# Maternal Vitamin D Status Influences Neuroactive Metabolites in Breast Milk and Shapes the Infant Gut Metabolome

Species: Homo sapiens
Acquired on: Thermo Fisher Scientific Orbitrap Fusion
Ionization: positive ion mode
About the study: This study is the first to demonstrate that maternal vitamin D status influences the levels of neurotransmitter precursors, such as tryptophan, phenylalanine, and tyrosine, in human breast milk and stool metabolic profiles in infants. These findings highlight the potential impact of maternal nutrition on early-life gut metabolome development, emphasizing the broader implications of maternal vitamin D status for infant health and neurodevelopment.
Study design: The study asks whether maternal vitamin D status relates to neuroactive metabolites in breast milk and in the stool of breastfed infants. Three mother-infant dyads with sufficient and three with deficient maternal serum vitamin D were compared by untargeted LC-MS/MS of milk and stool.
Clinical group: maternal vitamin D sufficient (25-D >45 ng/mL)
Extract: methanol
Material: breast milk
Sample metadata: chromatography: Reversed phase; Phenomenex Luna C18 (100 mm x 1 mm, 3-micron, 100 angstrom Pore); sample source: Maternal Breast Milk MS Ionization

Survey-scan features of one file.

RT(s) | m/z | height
2129 | 110.522 | 3.1e4
2129 | 621.854 | 1.2e4
2130 | 622.861 | 2.0e4
2130 | 158.957 | 1.7e4
2130 | 154.986 | 1.4e4
2131 | 371.401 | 2.3e4
2132 | 147.971 | 5.5e4
2132 | 302.896 | 1.9e4
2132 | 148.958 | 1.7e4
2133 | 158.965 | 1.8e4
2133 | 200.991 | 1.5e4
2133 | 155.991 | 4.3e4
2133 | 371.260 | 1.9e4
2133 | 181.996 | 1.2e4
2134 | 371.300 | 8.9e4
2134 | 148.019 | 3.5e4
2134 | 371.233 | 1.2e4
2135 | 222.096 | 1.6e4
2135 | 254.148 | 9.4e4
2135 | 111.522 | 4.0e4
2135 | 230.946 | 1.5e4
2136 | 217.957 | 2.1e4
2136 | 122.964 | 4.5e4
2136 | 427.361 | 2.7e4
2136 | 109.022 | 2.3e4
2136 | 372.334 | 2.1e4
2137 | 186.960 | 1.7e4
2137 | 242.011 | 5.3e4
2138 | 371.340 | 2.8e4
2138 | 202.016 | 1.3e4
2138 | 197.001 | 1.4e4
2139 | 372.332 | 2.9e4
2139 | 158.965 | 2.0e4
2139 | 183.986 | 1.6e4
2139 | 154.994 | 1.3e4
2139 | 180.990 | 4.4e4
2139 | 186.961 | 2.3e4
2139 | 112.520 | 1.9e4
2139 | 177.974 | 1.4e4
2140 | 372.303 | 2.5e4
2140 | 306.892 | 2.1e4
2140 | 174.977 | 1.9e4
2141 | 369.319 | 2.5e4
2142 | 200.991 | 1.5e4
2142 | 158.957 | 1.9e4
2142 | 449.813 | 1.8e4
2142 | 138.995 | 9.6e4
2142 | 110.522 | 3.8e4
2143 | 153.011 | 4.4e4
2143 | 371.288 | 2.7e4
2143 | 183.989 | 3.7e4
2143 | 287.889 | 3.1e4
2143 | 372.304 | 2.7e4
2143 | 371.352 | 2.0e4
2143 | 301.888 | 1.4e4
2143 | 314.597 | 1.2e4
2144 | 488.242 | 5.2e4
2144 | 143.040 | 3.5e4
2144 | 186.951 | 1.9e4
2144 | 225.987 | 1.3e4
2144 | 304.891 | 9.9e4
2144 | 135.992 | 2.5e4
2144 | 355.139 | 2.4e4
2144 | 408.787 | 2.0e4
2145 | 471.240 | 2.6e4
2145 | 167.982 | 6.6e4
2145 | 371.336 | 5.9e4
2145 | 303.058 | 3.4e4
2145 | 258.886 | 3.1e4
2145 | 299.913 | 2.2e4
2145 | 170.981 | 4.6e4
2145 | 371.365 | 3.0e4
2145 | 160.966 | 2.1e4
2146 | 129.979 | 1.3e4
2146 | 142.959 | 1.3e4
2146 | 145.930 | 2.8e4
2146 | 371.274 | 1.4e4
2147 | 350.966 | 1.8e4
2147 | 371.349 | 1.7e4
2148 | 198.085 | 2.4e4
2148 | 275.889 | 2.7e4
2148 | 228.986 | 1.2e4
2149 | 303.884 | 9.4e4
2149 | 208.420 | 1.3e4
2149 | 126.956 | 4.8e4
2149 | 127.967 | 3.8e4
2149 | 187.953 | 1.3e4
2150 | 276.897 | 3.3e4
2150 | 155.974 | 3.2e4
2150 | 371.250 | 1.3e4
2150 | 188.955 | 1.4e4
2151 | 371.228 | 2.5e4
2151 | 110.522 | 2.5e4
2151 | 144.966 | 1.2e4
2152 | 159.965 | 8.7e4
2153 | 129.954 | 1.8e4
2153 | 154.994 | 1.2e4
2153 | 141.983 | 9.3e4
2153 | 197.993 | 2.1e4
2155 | 494.811 | 4.3e4
2155 | 158.957 | 1.4e4
2155 | 371.231 | 1.3e4
2155 | 328.233 | 1.2e4
2156 | 188.960 | 3.2e4
2156 | 129.951 | 1.8e4
2156 | 284.207 | 1.7e4
2156 | 211.438 | 1.3e4
2156 | 171.993 | 1.0e5
2156 | 244.998 | 1.6e4
2157 | 371.340 | 3.2e4
2157 | 372.332 | 2.9e4
2157 | 112.976 | 1.3e4
2157 | 371.378 | 1.2e4
2158 | 200.991 | 2.0e4
2158 | 371.251 | 1.3e4
2158 | 201.984 | 1.3e4
2158 | 163.940 | 5.2e4
2158 | 517.240 | 3.4e4
2158 | 110.522 | 2.3e4
2159 | 318.887 | 1.2e4
2159 | 170.978 | 2.8e4
2159 | 217.957 | 2.5e4
2159 | 194.458 | 1.5e4
2160 | 232.980 | 4.8e4
2160 | 372.303 | 2.4e4
2160 | 158.965 | 2.5e4
2161 | 186.961 | 3.0e4
2161 | 138.991 | 1.8e4
2161 | 371.344 | 2.7e4
2162 | 228.986 | 1.3e4
2162 | 371.369 | 2.2e4
2164 | 187.957 | 7.2e4
2164 | 294.863 | 5.0e4
2165 | 371.400 | 1.9e4
2165 | 158.965 | 2.1e4
2165 | 159.962 | 6.4e4
2165 | 371.283 | 1.7e4
2166 | 165.983 | 4.0e4
2166 | 162.998 | 1.5e4
2166 | 158.956 | 1.4e4
2166 | 149.956 | 7.1e4
2166 | 236.939 | 6.4e4
2166 | 110.522 | 1.8e4
2166 | 181.951 | 1.4e4
2167 | 254.949 | 1.3e4
2168 | 117.935 | 1.9e4
2169 | 158.965 | 2.2e4
2169 | 371.354 | 1.8e4
2170 | 192.922 | 1.9e4
2170 | 371.357 | 1.2e4
2171 | 371.291 | 3.2e4
2171 | 186.951 | 1.5e4
2172 | 489.246 | 1.5e4
2172 | 371.344 | 2.6e4
2172 | 200.991 | 2.0e4
2172 | 110.522 | 1.8e4
2173 | 217.957 | 2.1e4
2173 | 371.292 | 2.6e4
2174 | 242.982 | 1.9e4
2174 | 158.957 | 1.5e4
2174 | 291.951 | 1.6e4
2175 | 172.977 | 3.3e4
2176 | 110.522 | 1.5e4
2178 | 158.965 | 2.0e4
2178 | 148.977 | 8.6e4
2178 | 186.951 | 2.1e4
2178 | 113.961 | 1.2e4
2179 | 371.399 | 2.2e4
2180 | 167.977 | 1.4e4
2180 | 293.855 | 4.5e4
2181 | 217.957 | 2.4e4
2181 | 186.951 | 1.7e4
2181 | 306.190 | 1.3e4
2182 | 371.262 | 2.9e4
2182 | 371.398 | 1.5e4
2183 | 217.957 | 2.2e4
2183 | 371.369 | 2.6e4
2184 | 296.860 | 1.5e4
2184 | 190.993 | 2.0e4
2184 | 371.402 | 2.3e4
2185 | 371.366 | 3.2e4
2186 | 141.983 | 6.1e4
2186 | 158.957 | 1.2e4
2187 | 371.225 | 2.1e4
2187 | 158.965 | 1.6e4
2188 | 217.957 | 2.1e4
2190 | 371.278 | 2.3e4
2190 | 371.356 | 1.7e4
2190 | 371.348 | 2.0e4
2190 | 295.852 | 1.6e4
2190 | 156.991 | 1.0e5
2191 | 217.957 | 1.8e4
2192 | 156.991 | 9.4e4
2194 | 200.991 | 1.3e4
2194 | 170.961 | 2.1e4
2196 | 371.352 | 2.1e4
2196 | 371.401 | 1.7e4
2197 | 176.952 | 1.8e4
2197 | 217.107 | 1.3e4
2198 | 131.930 | 4.3e4
2198 | 339.792 | 2.1e4
2198 | 371.226 | 1.6e4
2198 | 284.834 | 4.3e4
2198 | 371.340 | 3.8e4
2198 | 304.797 | 2.6e4
2199 | 149.940 | 3.2e4
2199 | 189.959 | 1.5e4
2199 | 371.380 | 1.4e4
2199 | 176.927 | 2.7e4
2199 | 176.954 | 1.5e4
2199 | 326.849 | 1.3e4
2200 | 337.795 | 3.1e4
2200 | 317.829 | 2.0e4
2200 | 315.832 | 1.9e4
2200 | 312.829 | 1.6e4
2200 | 133.927 | 1.4e4
2200 | 174.957 | 5.3e4
2200 | 335.798 | 2.2e4
2200 | 324.853 | 2.0e4
2201 | 302.800 | 2.9e4
2201 | 314.825 | 1.4e4
2201 | 372.332 | 2.4e4
2202 | 371.265 | 2.7e4
2202 | 286.831 | 2.3e4
2202 | 371.369 | 2.3e4
2203 | 371.402 | 2.2e4
2206 | 183.988 | 1.7e4
2207 | 371.373 | 1.2e4
2207 | 217.107 | 1.4e4
2208 | 371.293 | 4.5e4
2208 | 371.341 | 4.1e4
2208 | 372.304 | 2.6e4
2210 | 371.296 | 5.2e4
2210 | 197.980 | 1.5e4
2210 | 371.279 | 1.7e4
2211 | 158.949 | 3.3e4
2211 | 371.365 | 3.1e4
2212 | 275.889 | 4.6e4
2213 | 321.882 | 1.5e4
2214 | 320.874 | 3.4e4
2214 | 371.228 | 2.5e4
2214 | 369.319 | 2.0e4
2214 | 488.230 | 1.4e4
2214 | 203.946 | 1.8e4
2214 | 175.951 | 1.6e4
2214 | 220.937 | 1.3e4
2215 | 371.304 | 1.0e5
2215 | 178.960 | 1.7e4
2216 | 176.959 | 2.9e4
2216 | 203.971 | 8.2e4
2218 | 371.348 | 1.8e4
2219 | 371.265 | 2.6e4
2220 | 371.344 | 2.2e4
2220 | 188.960 | 1.3e4
2221 | 371.365 | 2.7e4
2222 | 371.398 | 2.0e4
2226 | 371.231 | 1.4e4
2226 | 371.352 | 1.9e4
2226 | 371.284 | 1.7e4
2228 | 183.989 | 1.9e4
2229 | 201.976 | 2.1e4
2230 | 371.287 | 2.0e4
2234 | 372.301 | 1.9e4
2234 | 371.380 | 1.3e4
2234 | 372.333 | 1.9e4
2235 | 371.231 | 1.9e4
2236 | 371.403 | 2.3e4
2237 | 371.399 | 1.7e4
2237 | 201.976 | 1.6e4
2238 | 198.085 | 1.2e4
2239 | 371.265 | 3.2e4
2240 | 372.332 | 1.9e4
2240 | 287.889 | 1.3e4
2243 | 372.303 | 2.3e4
2243 | 165.983 | 1.6e4
2245 | 371.352 | 1.5e4
2248 | 371.367 | 2.6e4
2252 | 371.225 | 1.5e4
2253 | 371.230 | 2.1e4
2254 | 371.366 | 2.7e4
2255 | 371.295 | 4.7e4
2255 | 371.401 | 1.9e4
2256 | 371.348 | 2.1e4
2258 | 217.107 | 1.9e4
2258 | 371.355 | 1.5e4
2260 | 371.269 | 1.6e4
2261 | 371.355 | 1.5e4
2263 | 371.286 | 1.7e4
2264 | 371.250 | 1.2e4
2265 | 372.304 | 2.6e4
2265 | 371.401 | 1.8e4
2266 | 371.294 | 4.6e4
2266 | 371.228 | 1.9e4
2268 | 371.367 | 3.2e4
2268 | 371.340 | 2.8e4
2270 | 371.267 | 1.7e4
2274 | 371.372 | 1.2e4
2275 | 371.297 | 4.2e4
2275 | 371.251 | 1.2e4
2276 | 371.354 | 1.6e4
2277 | 371.289 | 2.0e4
2278 | 372.304 | 2.6e4
2278 | 369.319 | 2.1e4
2282 | 371.284 | 1.8e4
2284 | 371.265 | 3.0e4
2284 | 371.359 | 1.9e4
2285 | 427.361 | 1.8e4
2287 | 371.288 | 2.3e4
2287 | 371.260 | 1.5e4
2290 | 181.988 | 1.6e4
2292 | 371.292 | 2.6e4
2292 | 371.367 | 2.1e4
2292 | 371.280 | 2.0e4
2292 | 371.352 | 1.9e4
2293 | 165.983 | 1.2e4
2294 | 371.288 | 2.0e4
2296 | 369.319 | 2.2e4
2299 | 371.349 | 1.3e4
2299 | 371.367 | 2.9e4
2300 | 371.260 | 2.3e4
2301 | 165.983 | 1.4e4
2302 | 371.293 | 3.5e4
2302 | 183.988 | 1.3e4
2304 | 171.102 | 1.7e4
2305 | 371.301 | 1.1e5
2305 | 183.988 | 1.3e4
2307 | 371.261 | 1.8e4
2308 | 371.401 | 1.4e4
2308 | 183.988 | 1.4e4
2308 | 371.283 | 1.3e4
2309 | 371.228 | 1.7e4
2312 | 371.340 | 2.7e4
2316 | 369.319 | 1.3e4
2317 | 371.304 | 9.4e4
2318 | 371.283 | 1.6e4
2322 | 371.401 | 1.6e4
2323 | 372.303 | 2.3e4
2323 | 371.226 | 1.7e4
2324 | 371.264 | 2.7e4
2327 | 371.344 | 2.4e4
2328 | 371.282 | 1.4e4
2328 | 371.404 | 1.6e4
2329 | 371.367 | 2.6e4
2330 | 371.341 | 2.9e4
2332 | 372.304 | 2.4e4
2334 | 371.228 | 1.7e4
2336 | 371.292 | 2.1e4
2337 | 372.303 | 2.3e4
2338 | 371.355 | 1.3e4
2340 | 371.350 | 1.2e4
2341 | 371.363 | 2.5e4
2344 | 371.267 | 1.4e4
2344 | 369.319 | 1.2e4
2344 | 372.333 | 1.8e4
2345 | 371.355 | 1.3e4
2350 | 371.367 | 2.3e4
2351 | 371.292 | 2.0e4
2351 | 183.988 | 1.3e4
2354 | 427.361 | 1.8e4
2354 | 371.359 | 1.4e4
2354 | 371.301 | 1.0e5
2354 | 183.988 | 1.4e4
2357 | 371.301 | 1.0e5
2359 | 371.284 | 1.7e4
2365 | 371.260 | 1.6e4
2366 | 371.301 | 1.0e5
